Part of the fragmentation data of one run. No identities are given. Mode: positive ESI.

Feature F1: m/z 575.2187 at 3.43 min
DOMINANT, > 70 %: 337.101 / 365.134
MINOR, 10–30 %: 181.037 / 338.107 / 366.141
TRACE, ≤ 10 %: 149.053 / 183.091 / 239.086 / 247.023 / 261.110 / 267.063 / 325.167 / 389.104 / 529.155

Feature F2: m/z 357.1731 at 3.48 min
DOMINANT, > 70 %: 105.028
MAJOR, 30–70 %: 163.072 / 215.076 / 217.071 / 235.085
MINOR, 10–30 %: 161.062 / 197.066 / 199.062 / 216.077 / 219.106 / 233.073 / 234.086 / 251.076 / 357.170

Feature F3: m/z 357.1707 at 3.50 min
DOMINANT, > 70 %: 105.030
MINOR, 10–30 %: 163.073 / 215.077 / 235.080
TRACE, ≤ 10 %: 135.064 / 149.056 / 164.044 / 198.022 / 205.083 / 211.074 / 216.124 / 233.090 / 279.088 / 299.205

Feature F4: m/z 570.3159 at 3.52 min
DOMINANT, > 70 %: 570.317
MAJOR, 30–70 %: 249.110
MINOR, 10–30 %: 187.072 / 219.096 / 337.099 / 338.110
TRACE, ≤ 10 %: 149.061 / 180.102 / 209.009 / 299.012 / 319.028 / 329.121 / 335.094 / 450.682

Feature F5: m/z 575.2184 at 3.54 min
DOMINANT, > 70 %: 337.105 / 365.133
MAJOR, 30–70 %: 261.105 / 366.139 / 575.210
MINOR, 10–30 %: 233.075 / 243.096 / 262.107 / 265.142 / 481.956
TRACE, ≤ 10 %: 131.069 / 159.038 / 311.151 / 338.097

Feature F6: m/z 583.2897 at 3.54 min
DOMINANT, > 70 %: 267.156
MAJOR, 30–70 %: 337.102 / 583.297
MINOR, 10–30 %: 268.157 / 338.110
TRACE, ≤ 10 %: 217.221 / 267.116 / 269.135 / 269.161 / 318.963 / 365.131 / 401.160 / 461.186 / 525.293

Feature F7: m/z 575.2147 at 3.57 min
DOMINANT, > 70 %: 337.102 / 365.134
MAJOR, 30–70 %: 261.105 / 575.210
MINOR, 10–30 %: 149.055 / 249.028 / 267.148 / 338.105 / 366.133
TRACE, ≤ 10 %: 136.071 / 233.076 / 279.037 / 365.059 / 433.101

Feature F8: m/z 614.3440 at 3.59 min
DOMINANT, > 70 %: 614.338
MAJOR, 30–70 %: 249.109 / 267.153
MINOR, 10–30 %: 181.047
TRACE, ≤ 10 %: 151.030 / 161.039 / 163.062 / 181.032 / 250.103 / 268.168 / 366.130 / 467.109 / 534.237 / 611.296

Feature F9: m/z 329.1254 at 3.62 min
DOMINANT, > 70 %: 105.028 / 149.057
MINOR, 10–30 %: 177.039 / 215.062 / 219.073 / 254.043 / 283.120
TRACE, ≤ 10 %: 137.055 / 167.032 / 187.063 / 199.052 / 229.073 / 245.111 / 301.135

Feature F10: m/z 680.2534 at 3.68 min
DOMINANT, > 70 %: 365.134
MAJOR, 30–70 %: 337.103
MINOR, 10–30 %: 338.106 / 366.137
TRACE, ≤ 10 %: 367.138

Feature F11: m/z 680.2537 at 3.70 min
DOMINANT, > 70 %: 365.134
MAJOR, 30–70 %: 337.102
MINOR, 10–30 %: 366.136
TRACE, ≤ 10 %: 338.105

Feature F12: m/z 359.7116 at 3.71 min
DOMINANT, > 70 %: 105.029 / 163.072
TRACE, ≤ 10 %: 89.073 / 106.033 / 136.069 / 164.077 / 181.047 / 215.055 / 240.094 / 251.075 / 258.081 / 275.079 / 277.097 / 337.166

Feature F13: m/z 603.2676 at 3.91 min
DOMINANT, > 70 %: 263.078 / 415.161
MINOR, 10–30 %: 227.056 / 245.066 / 416.166
TRACE, ≤ 10 %: 264.080 / 281.090 / 417.164 / 433.173

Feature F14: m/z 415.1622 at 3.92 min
DOMINANT, > 70 %: 245.067
MAJOR, 30–70 %: 227.055 / 263.077
MINOR, 10–30 %: 209.046 / 281.092
TRACE, ≤ 10 %: 171.031 / 189.040 / 207.053 / 228.064 / 233.077 / 246.071 / 264.082

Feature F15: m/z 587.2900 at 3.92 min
DOMINANT, > 70 %: 399.186
MINOR, 10–30 %: 247.100 / 381.173 / 400.186 / 401.183
TRACE, ≤ 10 %: 229.090 / 382.177

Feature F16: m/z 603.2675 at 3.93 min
DOMINANT, > 70 %: 263.077 / 415.162
MAJOR, 30–70 %: 245.068
MINOR, 10–30 %: 227.055 / 281.090 / 416.164
TRACE, ≤ 10 %: 246.073 / 264.081 / 365.136 / 433.173

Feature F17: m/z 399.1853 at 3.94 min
DOMINANT, > 70 %: 229.089 / 247.100
MAJOR, 30–70 %: 211.086
MINOR, 10–30 %: 193.067 / 230.091 / 231.085 / 248.100 / 381.175 / 399.184
TRACE, ≤ 10 %: 191.071 / 203.113 / 212.079 / 213.077 / 245.066

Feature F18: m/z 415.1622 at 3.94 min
DOMINANT, > 70 %: 245.068
MAJOR, 30–70 %: 227.056 / 263.078
MINOR, 10–30 %: 209.047 / 233.075
TRACE, ≤ 10 %: 171.030 / 189.041 / 228.063 / 231.096 / 233.107 / 246.071 / 249.097 / 264.081 / 281.087

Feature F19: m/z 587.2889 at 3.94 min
DOMINANT, > 70 %: 399.184
MAJOR, 30–70 %: 400.187
MINOR, 10–30 %: 247.100 / 263.080 / 381.175 / 401.188 / 402.185 / 415.162
TRACE, ≤ 10 %: 245.069 / 248.103 / 281.086 / 337.101 / 365.134 / 382.185

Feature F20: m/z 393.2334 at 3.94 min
DOMINANT, > 70 %: 205.128
MINOR, 10–30 %: 105.028 / 178.113 / 206.130 / 211.090 / 229.084 / 263.082
TRACE, ≤ 10 %: 171.036 / 209.040 / 249.092 / 264.156 / 276.103 / 299.114 / 319.082

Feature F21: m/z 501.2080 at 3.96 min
DOMINANT, > 70 %: 501.203
MINOR, 10–30 %: 263.076 / 499.187
TRACE, ≤ 10 %: 123.076 / 203.137 / 211.066 / 275.049 / 291.109 / 321.181 / 337.105 / 347.181 / 356.125 / 372.098 / 499.104

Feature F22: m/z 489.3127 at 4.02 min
DOMINANT, > 70 %: 279.068
MAJOR, 30–70 %: 233.074
MINOR, 10–30 %: 181.044 / 281.070 / 281.174
TRACE, ≤ 10 %: 207.063 / 225.058 / 269.085 / 277.135 / 279.122 / 279.152 / 280.073 / 388.110 / 443.149

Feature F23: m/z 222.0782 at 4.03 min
DOMINANT, > 70 %: 199.042
MAJOR, 30–70 %: 105.029
MINOR, 10–30 %: 149.054 / 181.030 / 182.033 / 200.042 / 201.042
TRACE, ≤ 10 %: 106.031 / 119.030 / 121.030 / 147.046 / 163.028 / 165.057 / 189.035

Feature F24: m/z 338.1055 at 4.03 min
DOMINANT, > 70 %: 215.020
MAJOR, 30–70 %: 105.029 / 197.010
MINOR, 10–30 %: 106.033 / 145.013 / 149.055 / 160.987 / 163.022 / 178.999 / 199.042 / 216.022 / 225.058
TRACE, ≤ 10 %: 207.051 / 233.032

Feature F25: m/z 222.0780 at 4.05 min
DOMINANT, > 70 %: 199.040
MAJOR, 30–70 %: 105.030
MINOR, 10–30 %: 149.056 / 181.031 / 200.045 / 201.040
TRACE, ≤ 10 %: 147.045 / 163.019 / 165.059 / 167.053 / 173.015 / 183.029 / 207.036 / 209.053

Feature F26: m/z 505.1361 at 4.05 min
DOMINANT, > 70 %: 215.019 / 285.062
MAJOR, 30–70 %: 197.008 / 267.053 / 295.050 / 295.148 / 313.058
MINOR, 10–30 %: 123.037 / 233.032 / 233.078 / 286.071 / 293.128 / 295.190 / 314.056

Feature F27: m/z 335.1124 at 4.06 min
DOMINANT, > 70 %: 149.055
MAJOR, 30–70 %: 105.031 / 150.060 / 215.021
MINOR, 10–30 %: 145.017 / 179.000 / 207.051 / 225.060 / 230.071 / 267.054 / 285.064
TRACE, ≤ 10 %: 151.065 / 208.051 / 231.073

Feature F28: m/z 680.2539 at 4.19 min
DOMINANT, > 70 %: 365.134
MAJOR, 30–70 %: 337.101
MINOR, 10–30 %: 338.109 / 366.137
TRACE, ≤ 10 %: 367.146

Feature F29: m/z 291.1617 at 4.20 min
DOMINANT, > 70 %: 193.087
MINOR, 10–30 %: 194.092 / 195.085 / 209.064 / 273.155
TRACE, ≤ 10 %: 96.992 / 155.035 / 175.078 / 176.085 / 191.057 / 199.044 / 231.101 / 232.098 / 255.146

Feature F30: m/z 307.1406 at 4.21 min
DOMINANT, > 70 %: 209.066
MINOR, 10–30 %: 155.035 / 191.056 / 227.075
TRACE, ≤ 10 %: 173.045 / 210.070

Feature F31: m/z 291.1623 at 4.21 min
DOMINANT, > 70 %: 193.088
MINOR, 10–30 %: 194.092 / 195.089 / 209.065 / 273.155
TRACE, ≤ 10 %: 145.033 / 155.034 / 175.077 / 176.076 / 177.069 / 191.055 / 231.103 / 274.150 / 275.154

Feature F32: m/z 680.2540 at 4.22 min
DOMINANT, > 70 %: 365.133
MAJOR, 30–70 %: 337.102
MINOR, 10–30 %: 338.106 / 366.137

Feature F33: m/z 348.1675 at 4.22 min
DOMINANT, > 70 %: 209.066
MAJOR, 30–70 %: 191.056
MINOR, 10–30 %: 173.044 / 227.079
TRACE, ≤ 10 %: 84.954 / 99.042 / 106.035 / 118.987 / 181.054 / 199.046 / 214.974 / 250.119 / 270.079 / 328.124

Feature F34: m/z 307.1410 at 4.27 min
DOMINANT, > 70 %: 209.067
MINOR, 10–30 %: 105.033 / 148.075 / 191.056 / 305.152
TRACE, ≤ 10 %: 98.019 / 107.055 / 121.064 / 133.095 / 157.967 / 161.060 / 174.878 / 209.013 / 215.019

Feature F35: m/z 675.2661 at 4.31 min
DOMINANT, > 70 %: 365.134
MAJOR, 30–70 %: 337.101
MINOR, 10–30 %: 163.073
TRACE, ≤ 10 %: 137.057 / 149.058 / 151.031 / 181.043 / 366.139

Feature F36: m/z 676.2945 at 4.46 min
DOMINANT, > 70 %: 365.134
MAJOR, 30–70 %: 337.102
MINOR, 10–30 %: 163.074 / 366.138
TRACE, ≤ 10 %: 149.056 / 181.043 / 335.184 / 338.106

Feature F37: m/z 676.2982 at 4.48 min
DOMINANT, > 70 %: 365.133
MAJOR, 30–70 %: 337.102
MINOR, 10–30 %: 163.073 / 366.136
TRACE, ≤ 10 %: 335.178 / 338.099

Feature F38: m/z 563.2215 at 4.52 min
DOMINANT, > 70 %: 337.102
MINOR, 10–30 %: 249.104 / 336.182 / 338.105
TRACE, ≤ 10 %: 233.078 / 247.121 / 249.132 / 250.123 / 251.160 / 261.114 / 310.019 / 328.654 / 338.980 / 436.088

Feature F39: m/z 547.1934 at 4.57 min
DOMINANT, > 70 %: 337.103
MINOR, 10–30 %: 233.074 / 338.105
TRACE, ≤ 10 %: 365.135

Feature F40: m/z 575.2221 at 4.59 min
DOMINANT, > 70 %: 337.103 / 365.133
MAJOR, 30–70 %: 338.108
MINOR, 10–30 %: 261.103 / 366.137
TRACE, ≤ 10 %: 209.073 / 233.074 / 263.157 / 294.875 / 320.189 / 351.141 / 358.095 / 410.683 / 477.211

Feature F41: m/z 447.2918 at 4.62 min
DOMINANT, > 70 %: 447.292
MINOR, 10–30 %: 215.020
TRACE, ≤ 10 %: 160.090 / 179.003 / 283.046 / 289.088 / 329.183 / 387.029 / 392.197 / 407.041 / 409.054 / 432.267 / 445.281 / 445.737

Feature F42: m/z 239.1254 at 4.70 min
DOMINANT, > 70 %: 105.029
MINOR, 10–30 %: 77.036 / 106.033 / 163.070
TRACE, ≤ 10 %: 105.065 / 115.047 / 125.023 / 167.032 / 197.011 / 215.058 / 234.961

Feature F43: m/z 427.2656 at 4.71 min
DOMINANT, > 70 %: 427.263
MINOR, 10–30 %: 215.015 / 237.144
TRACE, ≤ 10 %: 123.116 / 165.091 / 201.021 / 211.087 / 229.093 / 231.051 / 240.103 / 245.035 / 245.080 / 246.907 / 249.057

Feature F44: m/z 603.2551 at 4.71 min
DOMINANT, > 70 %: 365.133
MINOR, 10–30 %: 261.105 / 337.100 / 366.135
TRACE, ≤ 10 %: 149.057 / 323.096 / 338.097

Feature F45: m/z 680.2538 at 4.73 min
DOMINANT, > 70 %: 365.134
MAJOR, 30–70 %: 337.103
MINOR, 10–30 %: 366.137
TRACE, ≤ 10 %: 338.106 / 367.136

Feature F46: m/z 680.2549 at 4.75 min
DOMINANT, > 70 %: 365.133
MAJOR, 30–70 %: 337.102
MINOR, 10–30 %: 338.106 / 366.137
TRACE, ≤ 10 %: 367.142

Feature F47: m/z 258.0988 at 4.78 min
DOMINANT, > 70 %: 105.029
MAJOR, 30–70 %: 163.072
MINOR, 10–30 %: 106.032 / 215.019
TRACE, ≤ 10 %: 164.077 / 178.997 / 197.010

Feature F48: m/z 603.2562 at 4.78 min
DOMINANT, > 70 %: 365.134
MINOR, 10–30 %: 261.107 / 366.137

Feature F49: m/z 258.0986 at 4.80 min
DOMINANT, > 70 %: 105.029
MINOR, 10–30 %: 106.032 / 163.074 / 215.019
TRACE, ≤ 10 %: 160.985 / 164.075 / 179.002 / 197.005 / 216.021

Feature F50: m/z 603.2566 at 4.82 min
DOMINANT, > 70 %: 365.133
MINOR, 10–30 %: 261.110 / 366.137
TRACE, ≤ 10 %: 262.111 / 367.139

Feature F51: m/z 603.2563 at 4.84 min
DOMINANT, > 70 %: 365.134
MINOR, 10–30 %: 261.107 / 366.136
TRACE, ≤ 10 %: 262.108 / 367.138

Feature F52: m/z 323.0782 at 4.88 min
DOMINANT, > 70 %: 215.019
MINOR, 10–30 %: 149.059 / 160.988 / 178.998 / 197.007
TRACE, ≤ 10 %: 96.993 / 118.977 / 121.036 / 161.990 / 198.015 / 216.022 / 219.034 / 234.034 / 304.221

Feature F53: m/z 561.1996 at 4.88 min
DOMINANT, > 70 %: 323.079 / 341.088
MAJOR, 30–70 %: 215.021 / 261.103 / 295.083 / 313.094 / 324.081
MINOR, 10–30 %: 160.988 / 197.010 / 233.032 / 277.073 / 296.085 / 325.196 / 337.102

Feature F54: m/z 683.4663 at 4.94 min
DOMINANT, > 70 %: 353.227
MINOR, 10–30 %: 354.231 / 365.131 / 366.138 / 371.226
TRACE, ≤ 10 %: 271.136 / 337.102 / 338.108 / 355.234 / 367.138 / 369.193 / 372.232 / 373.225 / 387.202

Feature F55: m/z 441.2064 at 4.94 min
DOMINANT, > 70 %: 441.206
MINOR, 10–30 %: 229.083 / 233.084 / 247.099 / 285.124
TRACE, ≤ 10 %: 109.056 / 185.095 / 193.075 / 227.055 / 233.034 / 261.108 / 267.107 / 271.097 / 301.093

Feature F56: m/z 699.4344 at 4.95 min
DOMINANT, > 70 %: 387.205
MAJOR, 30–70 %: 369.194
MINOR, 10–30 %: 353.227 / 388.211 / 699.445
TRACE, ≤ 10 %: 163.074 / 261.109 / 365.133 / 367.165 / 367.202 / 370.200 / 371.231 / 389.209 / 457.175

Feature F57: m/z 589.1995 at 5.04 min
DOMINANT, > 70 %: 337.101
MINOR, 10–30 %: 275.084 / 365.134
TRACE, ≤ 10 %: 103.032 / 145.115 / 149.105 / 150.061 / 164.072 / 167.062 / 289.146 / 403.050 / 428.988 / 433.087 / 568.344

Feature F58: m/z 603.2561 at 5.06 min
DOMINANT, > 70 %: 365.136
MAJOR, 30–70 %: 366.134
MINOR, 10–30 %: 259.090 / 261.106 / 291.153
TRACE, ≤ 10 %: 262.107 / 329.085 / 337.104 / 338.113 / 363.150 / 366.103 / 367.134 / 385.098 / 421.118

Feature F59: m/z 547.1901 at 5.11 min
DOMINANT, > 70 %: 337.102
MINOR, 10–30 %: 233.079 / 338.108
TRACE, ≤ 10 %: 268.048 / 291.151 / 373.092 / 385.236 / 511.189

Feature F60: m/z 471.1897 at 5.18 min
DOMINANT, > 70 %: 245.067 / 263.078
MAJOR, 30–70 %: 227.054 / 261.106 / 301.092 / 319.106 / 471.187
MINOR, 10–30 %: 121.097 / 227.120 / 237.074 / 259.083 / 283.084 / 302.095
TRACE, ≤ 10 %: 264.078

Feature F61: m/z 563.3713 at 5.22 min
DOMINANT, > 70 %: 563.374
MAJOR, 30–70 %: 337.101
MINOR, 10–30 %: 244.971 / 365.126 / 427.036 / 487.298 / 561.329
TRACE, ≤ 10 %: 250.177 / 253.131 / 261.097 / 283.083 / 300.172 / 339.180 / 408.117

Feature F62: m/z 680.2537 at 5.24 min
DOMINANT, > 70 %: 365.135
MAJOR, 30–70 %: 337.102
MINOR, 10–30 %: 366.138
TRACE, ≤ 10 %: 338.108 / 367.143

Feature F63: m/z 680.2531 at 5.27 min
DOMINANT, > 70 %: 365.134
MAJOR, 30–70 %: 337.102
MINOR, 10–30 %: 366.135
TRACE, ≤ 10 %: 338.104 / 367.139

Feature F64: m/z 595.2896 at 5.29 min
DOMINANT, > 70 %: 337.103
MINOR, 10–30 %: 279.116 / 338.106 / 365.133 / 366.142
TRACE, ≤ 10 %: 164.917 / 177.049 / 261.114 / 277.178 / 278.898 / 454.987 / 537.278 / 547.264 / 556.951

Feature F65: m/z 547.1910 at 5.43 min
DOMINANT, > 70 %: 337.102
MINOR, 10–30 %: 233.073 / 338.108
TRACE, ≤ 10 %: 261.105 / 365.136

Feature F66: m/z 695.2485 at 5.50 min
DOMINANT, > 70 %: 353.098 / 365.135
MINOR, 10–30 %: 337.103 / 354.099 / 366.138
TRACE, ≤ 10 %: 80.056 / 133.023 / 145.100 / 183.117 / 195.131 / 351.170 / 355.292 / 366.352 / 381.207

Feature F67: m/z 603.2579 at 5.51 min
DOMINANT, > 70 %: 365.133
MAJOR, 30–70 %: 261.106
MINOR, 10–30 %: 337.106 / 366.134
TRACE, ≤ 10 %: 151.003 / 165.090 / 181.048 / 197.150 / 277.205 / 317.060 / 393.057 / 395.199 / 405.221 / 566.381

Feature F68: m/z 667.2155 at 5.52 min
DOMINANT, > 70 %: 353.098
MAJOR, 30–70 %: 337.102
MINOR, 10–30 %: 354.101
TRACE, ≤ 10 %: 227.141 / 338.105 / 355.107 / 365.136 / 549.226 / 609.259

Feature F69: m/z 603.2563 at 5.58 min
DOMINANT, > 70 %: 365.134
MINOR, 10–30 %: 261.107 / 337.102 / 366.139
TRACE, ≤ 10 %: 129.063 / 145.090 / 288.181 / 339.112 / 365.204 / 365.318 / 368.111 / 373.245 / 388.202 / 556.112

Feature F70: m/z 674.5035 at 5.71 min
DOMINANT, > 70 %: 365.134
MAJOR, 30–70 %: 337.105
MINOR, 10–30 %: 163.075
TRACE, ≤ 10 %: 133.081 / 147.116 / 149.057 / 150.058 / 164.077 / 177.107 / 325.167 / 331.191 / 343.146 / 365.212 / 639.461

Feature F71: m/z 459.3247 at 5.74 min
DOMINANT, > 70 %: 459.327
MINOR, 10–30 %: 233.071 / 249.143 / 457.306
TRACE, ≤ 10 %: 122.024 / 149.052 / 165.087 / 173.010 / 216.028 / 227.055 / 253.967 / 262.137 / 326.996 / 399.068

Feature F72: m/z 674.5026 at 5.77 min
DOMINANT, > 70 %: 365.133
MAJOR, 30–70 %: 163.071
MINOR, 10–30 %: 123.110 / 149.054 / 164.072 / 337.100
TRACE, ≤ 10 %: 89.053 / 133.081 / 177.110 / 227.128 / 253.155 / 335.217 / 343.152 / 359.223

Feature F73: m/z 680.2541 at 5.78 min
DOMINANT, > 70 %: 365.134
MAJOR, 30–70 %: 337.102
MINOR, 10–30 %: 366.135
TRACE, ≤ 10 %: 338.107

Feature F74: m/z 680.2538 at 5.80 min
DOMINANT, > 70 %: 365.134
MAJOR, 30–70 %: 337.102
MINOR, 10–30 %: 338.108 / 366.138

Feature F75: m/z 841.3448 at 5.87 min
DOMINANT, > 70 %: 841.343
MAJOR, 30–70 %: 781.326
MINOR, 10–30 %: 337.109 / 409.247
TRACE, ≤ 10 %: 193.114 / 263.128 / 339.186 / 340.193 / 366.140 / 535.787 / 542.182 / 783.343 / 793.976 / 839.498

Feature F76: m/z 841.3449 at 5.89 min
DOMINANT, > 70 %: 841.348
MINOR, 10–30 %: 337.097 / 365.118 / 721.310 / 781.319 / 782.313
TRACE, ≤ 10 %: 81.066 / 119.082 / 144.073 / 277.151 / 339.196 / 527.302 / 737.327 / 740.981

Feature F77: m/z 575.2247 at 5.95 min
DOMINANT, > 70 %: 337.104
MAJOR, 30–70 %: 261.107 / 365.134
MINOR, 10–30 %: 338.105
TRACE, ≤ 10 %: 145.097 / 147.082 / 169.081 / 171.105 / 233.073 / 262.116 / 337.158 / 339.109 / 366.134 / 413.191

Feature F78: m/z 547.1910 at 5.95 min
DOMINANT, > 70 %: 337.104
MINOR, 10–30 %: 233.076 / 338.104
TRACE, ≤ 10 %: 227.128 / 277.101 / 307.221 / 337.213 / 339.114 / 365.129 / 545.372

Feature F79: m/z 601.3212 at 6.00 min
DOMINANT, > 70 %: 365.133
MAJOR, 30–70 %: 261.108
MINOR, 10–30 %: 153.087 / 227.121 / 337.101 / 366.138 / 397.216 / 413.218
TRACE, ≤ 10 %: 125.095 / 131.081 / 423.241 / 542.735 / 581.349 / 599.332

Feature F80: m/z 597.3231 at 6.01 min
DOMINANT, > 70 %: 597.329
MAJOR, 30–70 %: 409.217
MINOR, 10–30 %: 211.093 / 285.114 / 337.102 / 595.337
TRACE, ≤ 10 %: 189.113 / 259.278 / 267.115 / 269.127 / 338.105 / 387.233 / 437.210 / 559.313

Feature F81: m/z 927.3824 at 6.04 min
DOMINANT, > 70 %: 927.376
MAJOR, 30–70 %: 923.015
MINOR, 10–30 %: 233.072 / 305.196 / 337.101 / 437.195 / 492.301 / 613.302 / 867.372 / 868.340 / 912.721 / 923.996 / 925.017
TRACE, ≤ 10 %: 151.074

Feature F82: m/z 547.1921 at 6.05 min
DOMINANT, > 70 %: 337.103
MAJOR, 30–70 %: 233.078
MINOR, 10–30 %: 134.113 / 338.104
TRACE, ≤ 10 %: 161.008 / 251.215 / 317.306 / 339.109 / 342.136 / 345.111 / 366.135 / 369.220 / 438.195 / 537.222

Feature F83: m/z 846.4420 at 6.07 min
DOMINANT, > 70 %: 415.208
MAJOR, 30–70 %: 119.081 / 416.212 / 437.193
MINOR, 10–30 %: 135.077 / 281.135
TRACE, ≤ 10 %: 120.084 / 282.143 / 438.196

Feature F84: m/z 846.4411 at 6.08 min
DOMINANT, > 70 %: 415.209
MAJOR, 30–70 %: 119.081 / 416.211 / 437.191
MINOR, 10–30 %: 135.076 / 281.135
TRACE, ≤ 10 %: 120.084 / 129.052 / 136.078 / 145.099 / 295.114 / 365.130 / 417.215 / 432.232

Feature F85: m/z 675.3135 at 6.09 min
DOMINANT, > 70 %: 365.132 / 437.191
MAJOR, 30–70 %: 337.101
MINOR, 10–30 %: 163.072 / 438.195
TRACE, ≤ 10 %: 133.082 / 149.055 / 261.108 / 343.154 / 439.193 / 446.241

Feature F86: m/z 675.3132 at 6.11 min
DOMINANT, > 70 %: 365.133
MAJOR, 30–70 %: 337.101 / 437.190
MINOR, 10–30 %: 163.073
TRACE, ≤ 10 %: 149.060 / 338.106 / 438.192

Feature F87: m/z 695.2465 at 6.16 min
DOMINANT, > 70 %: 381.129
MAJOR, 30–70 %: 337.103 / 382.135
MINOR, 10–30 %: 365.137 / 383.137
TRACE, ≤ 10 %: 188.158 / 259.092 / 337.223 / 338.100 / 355.293 / 371.205 / 378.227 / 379.206 / 437.184

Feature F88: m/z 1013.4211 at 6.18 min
DOMINANT, > 70 %: 1013.420
MINOR, 10–30 %: 953.402
TRACE, ≤ 10 %: 81.027 / 273.160 / 333.163 / 337.223 / 340.276 / 365.129 / 392.226 / 415.266 / 455.291 / 470.290 / 561.324 / 744.654

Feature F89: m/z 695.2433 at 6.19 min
DOMINANT, > 70 %: 381.129
MINOR, 10–30 %: 337.105 / 338.102 / 382.133
TRACE, ≤ 10 %: 132.980 / 149.076 / 233.075 / 279.069 / 351.208 / 376.221 / 377.188 / 381.225 / 383.135 / 437.190

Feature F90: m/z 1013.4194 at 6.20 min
DOMINANT, > 70 %: 1013.420
MINOR, 10–30 %: 337.102
TRACE, ≤ 10 %: 169.095 / 272.151 / 365.128 / 504.362 / 599.374 / 652.899 / 700.984 / 906.486 / 912.629 / 916.871 / 953.315 / 953.384

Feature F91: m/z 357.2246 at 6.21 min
DOMINANT, > 70 %: 105.029
MAJOR, 30–70 %: 163.072
MINOR, 10–30 %: 121.023 / 187.075 / 337.215
TRACE, ≤ 10 %: 91.051 / 92.113 / 95.045 / 123.076 / 123.114 / 160.092 / 195.081 / 299.967 / 351.177

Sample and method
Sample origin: Homo sapiens
Mass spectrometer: maXis
Study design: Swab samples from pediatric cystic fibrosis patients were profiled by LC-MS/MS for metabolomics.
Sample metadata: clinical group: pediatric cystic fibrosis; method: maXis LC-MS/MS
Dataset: Pediatric CF samples
